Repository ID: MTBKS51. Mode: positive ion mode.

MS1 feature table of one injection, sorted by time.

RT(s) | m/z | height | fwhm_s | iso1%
1006 | 680.554 | 5.1e1 | 3 | -
1006 | 651.632 | 4.7e1 | 6 | -
1006 | 523.469 | 1.4e2 | 5 | -
1006 | 591.532 | 1.2e2 | 13 | -
1006 | 605.554 | 1.2e2 | 5 | -
1006 | 519.434 | 1.1e2 | 7 | -
1006 | 544.452 | 9.8e1 | 16 | -
1006 | 490.407 | 7.9e1 | 5 | -
1006 | 467.414 | 7.0e1 | 5 | -
1006 | 706.671 | 5.6e1 | 9 | -
1006 | 215.123 | 4.3e1 | 7 | -
1007 | 628.523 | 1.5e2 | 11 | -
1007 | 556.432 | 1.5e2 | 10 | -
1007 | 496.462 | 1.3e2 | 7 | -
1007 | 563.504 | 1.2e2 | 10 | -
1007 | 557.431 | 1.1e2 | 8 | -
1007 | 533.455 | 1.1e2 | 15 | -
1007 | 559.464 | 9.1e1 | 11 | -
1007 | 616.446 | 8.2e1 | 5 | -
1007 | 435.353 | 7.0e1 | 3 | -
1007 | 682.564 | 6.5e1 | 4 | -
1007 | 403.294 | 6.4e1 | 6 | -
1007 | 412.372 | 4.2e1 | 3 | -
1007 | 571.450 | 1.3e2 | 18 | -
1007 | 640.537 | 1.2e2 | 11 | -
1007 | 567.540 | 1.0e2 | 17 | -
1007 | 698.581 | 1.0e2 | 11 | -
1007 | 539.510 | 8.5e1 | 6 | -
1007 | 623.589 | 7.4e1 | 3 | -
1007 | 696.599 | 7.0e1 | 8 | -
1007 | 704.666 | 6.4e1 | 8 | -
1007 | 369.304 | 6.3e1 | 7 | -
1007 | 795.507 | 4.3e1 | 8 | -
1007 | 395.326 | 4.2e1 | 5 | -
1008 | 496.456 | 1.4e2 | 8 | -
1008 | 512.491 | 1.1e2 | 6 | -
1008 | 465.394 | 9.2e1 | 8 | -
1008 | 475.379 | 9.1e1 | 3 | -
1008 | 425.359 | 8.2e1 | 5 | -
1008 | 460.355 | 6.3e1 | 13 | -
1008 | 421.336 | 5.7e1 | 15 | -
1008 | 663.639 | 5.2e1 | 4 | -
1008 | 537.490 | 1.4e2 | 14 | -
1008 | 648.601 | 1.4e2 | 17 | -
1008 | 478.413 | 1.1e2 | 39 | -
1008 | 544.448 | 9.7e1 | 5 | -
1008 | 515.396 | 9.5e1 | 19 | -
1008 | 674.612 | 9.1e1 | 4 | -
1008 | 733.550 | 5.8e1 | 4 | -
1008 | 433.339 | 5.7e1 | 8 | -
1008 | 291.242 | 4.7e1 | 3 | -
1008 | 279.155 | 4.3e1 | 3 | -
1009 | 468.389 | 1.5e2 | 3 | -
1009 | 510.476 | 1.5e2 | 12 | -
1009 | 646.589 | 1.5e2 | 19 | -
1009 | 438.369 | 1.4e2 | 22 | -
1009 | 850.212 | 1.2e2 | 5 | 78
1009 | 613.496 | 1.2e2 | 4 | -
1009 | 633.570 | 1.1e2 | 8 | -
1009 | 533.449 | 9.7e1 | 5 | -
1009 | 453.392 | 7.7e1 | 10 | -
1009 | 217.101 | 7.5e1 | 35 | -
1009 | 661.473 | 6.1e1 | 5 | -
1009 | 500.386 | 5.4e1 | 8 | -
1009 | 688.494 | 5.4e1 | 10 | -
1009 | 500.496 | 4.6e1 | 15 | -
1009 | 563.493 | 1.3e2 | 4 | -
1009 | 630.557 | 1.3e2 | 20 | -
1009 | 584.469 | 1.1e2 | 6 | -
1009 | 655.522 | 8.2e1 | 6 | -
1009 | 712.600 | 8.0e1 | 4 | -
1009 | 616.433 | 7.6e1 | 12 | -
1009 | 641.524 | 7.5e1 | 3 | -
1009 | 313.224 | 6.1e1 | 13 | -
1009 | 567.445 | 5.9e1 | 4 | -
1009 | 403.291 | 5.8e1 | 5 | -
1009 | 542.537 | 5.3e1 | 3 | -
1010 | 602.535 | 1.5e2 | 11 | -
1010 | 565.508 | 1.3e2 | 5 | -
1010 | 593.545 | 1.2e2 | 13 | -
1010 | 609.582 | 1.0e2 | 10 | -
1010 | 464.394 | 9.5e1 | 8 | -
1010 | 540.426 | 8.3e1 | 8 | -
1010 | 788.571 | 7.8e1 | 3 | -
1010 | 610.490 | 6.8e1 | 10 | -
1010 | 716.519 | 6.3e1 | 10 | -
1010 | 513.495 | 5.3e1 | 4 | -
1010 | 770.606 | 5.0e1 | 5 | -
1010 | 441.351 | 1.3e2 | 5 | -
1010 | 512.390 | 1.3e2 | 17 | -
1010 | 599.480 | 1.1e2 | 11 | -
1010 | 489.390 | 1.1e2 | 3 | -
1010 | 662.613 | 9.9e1 | 5 | -
1010 | 638.620 | 9.7e1 | 4 | -
1010 | 664.638 | 8.6e1 | 4 | -
1010 | 501.390 | 8.6e1 | 5 | -
1010 | 443.319 | 8.6e1 | 6 | -
1010 | 703.517 | 8.1e1 | 12 | -
1010 | 511.479 | 7.8e1 | 9 | -
1010 | 540.412 | 7.2e1 | 4 | -
1010 | 419.318 | 5.6e1 | 4 | -
1010 | 460.361 | 5.2e1 | 4 | -
1011 | 619.555 | 1.1e2 | 5 | -
1011 | 539.504 | 1.1e2 | 10 | -
1011 | 481.422 | 9.6e1 | 9 | -
1011 | 647.595 | 7.7e1 | 7 | -
1011 | 476.397 | 7.5e1 | 10 | -
1011 | 514.408 | 7.0e1 | 9 | -
1011 | 497.365 | 6.6e1 | 6 | -
1011 | 740.604 | 6.3e1 | 4 | -
1011 | 556.552 | 5.3e1 | 19 | -
1011 | 702.659 | 5.0e1 | 5 | -
1011 | 472.358 | 4.8e1 | 8 | -
1011 | 834.588 | 4.7e1 | 5 | -
1011 | 556.425 | 1.5e2 | 5 | -
1011 | 549.487 | 1.2e2 | 6 | -
1011 | 557.440 | 1.1e2 | 8 | -
1011 | 627.514 | 1.0e2 | 5 | -
1011 | 623.599 | 9.3e1 | 5 | -
1011 | 559.460 | 9.0e1 | 9 | -
1011 | 473.348 | 8.5e1 | 5 | -
1011 | 415.286 | 8.0e1 | 14 | -
1011 | 555.536 | 7.7e1 | 6 | -
1011 | 550.159 | 7.4e1 | 4 | -
1011 | 728.560 | 6.5e1 | 7 | -
1011 | 426.386 | 5.3e1 | 4 | -
1011 | 458.351 | 5.1e1 | 5 | -
1011 | 519.120 | 4.9e1 | 4 | -
1012 | 537.482 | 1.4e2 | 4 | -
1012 | 357.253 | 1.3e2 | 12 | -
1012 | 424.349 | 1.2e2 | 21 | -
1012 | 595.566 | 1.1e2 | 7 | -
1012 | 507.440 | 1.1e2 | 22 | -
1012 | 461.360 | 8.9e1 | 7 | -
1012 | 649.604 | 7.4e1 | 8 | -
1012 | 661.604 | 6.6e1 | 6 | -
1012 | 497.464 | 6.1e1 | 3 | -
1012 | 434.357 | 5.2e1 | 21 | -
1012 | 395.321 | 4.8e1 | 5 | -
1012 | 531.414 | 1.2e2 | 2 | -
1012 | 605.551 | 1.1e2 | 3 | -
1012 | 613.487 | 9.9e1 | 4 | -
1012 | 354.279 | 5.1e1 | 7 | -
1012 | 457.330 | 4.4e1 | 3 | -
1013 | 424.357 | 1.2e2 | 4 | -
1013 | 664.632 | 9.0e1 | 5 | -
1013 | 366.302 | 8.5e1 | 4 | -
1013 | 712.584 | 8.5e1 | 9 | -
1013 | 533.343 | 5.8e1 | 7 | -
1013 | 611.602 | 5.2e1 | 13 | -
1013 | 551.160 | 4.5e1 | 3 | -
1013 | 396.322 | 1.6e2 | 17 | -
1013 | 700.542 | 1.3e2 | 3 | -
1013 | 684.561 | 1.3e2 | 12 | -
1013 | 575.501 | 1.1e2 | 12 | -
1013 | 654.567 | 1.0e2 | 4 | -
1013 | 491.409 | 1.0e2 | 11 | -
1013 | 699.580 | 8.1e1 | 3 | -
1013 | 439.375 | 7.7e1 | 14 | -
1013 | 381.310 | 7.6e1 | 10 | -
1013 | 488.391 | 7.5e1 | 8 | -
1013 | 502.408 | 7.3e1 | 4 | -
1013 | 411.348 | 6.5e1 | 16 | -
1013 | 716.535 | 5.5e1 | 5 | -
1013 | 677.635 | 5.2e1 | 3 | -
1013 | 403.287 | 5.0e1 | 8 | -
1014 | 498.381 | 1.5e2 | 33 | -
1014 | 554.540 | 1.4e2 | 10 | -
1014 | 394.323 | 7.3e1 | 10 | -
1014 | 659.588 | 6.9e1 | 3 | -
1014 | 402.282 | 4.8e1 | 9 | -
1014 | 409.339 | 4.6e1 | 2 | -
1014 | 670.556 | 1.2e2 | 8 | -
1014 | 452.393 | 1.1e2 | 11 | -
1014 | 518.443 | 1.1e2 | 17 | -
1014 | 617.538 | 9.9e1 | 3 | -
1014 | 466.412 | 9.2e1 | 4 | -
1014 | 499.378 | 8.9e1 | 2 | -
1014 | 475.372 | 8.8e1 | 10 | -
1014 | 443.318 | 8.7e1 | 7 | -
1014 | 596.472 | 7.4e1 | 4 | -
1014 | 405.299 | 7.0e1 | 5 | -
1014 | 429.302 | 6.3e1 | 3 | -
1014 | 680.660 | 6.3e1 | 5 | -
1015 | 601.485 | 1.3e2 | 4 | -
1015 | 520.464 | 1.2e2 | 4 | -
1015 | 545.436 | 8.9e1 | 5 | -
1015 | 638.634 | 8.3e1 | 4 | -
1015 | 273.162 | 7.7e1 | 9 | -
1015 | 570.571 | 6.3e1 | 7 | -
1015 | 584.478 | 1.2e2 | 8 | -
1015 | 379.294 | 1.1e2 | 12 | -
1015 | 495.444 | 1.0e2 | 10 | -
1015 | 661.463 | 6.0e1 | 8 | -
1015 | 690.658 | 5.9e1 | 5 | -
1016 | 702.513 | 1.3e2 | 9 | -
1016 | 660.599 | 1.2e2 | 10 | -
1016 | 732.421 | 1.5e2 | 5 | 52
1016 | 501.361 | 1.4e2 | 3 | -
1016 | 568.440 | 1.3e2 | 11 | -
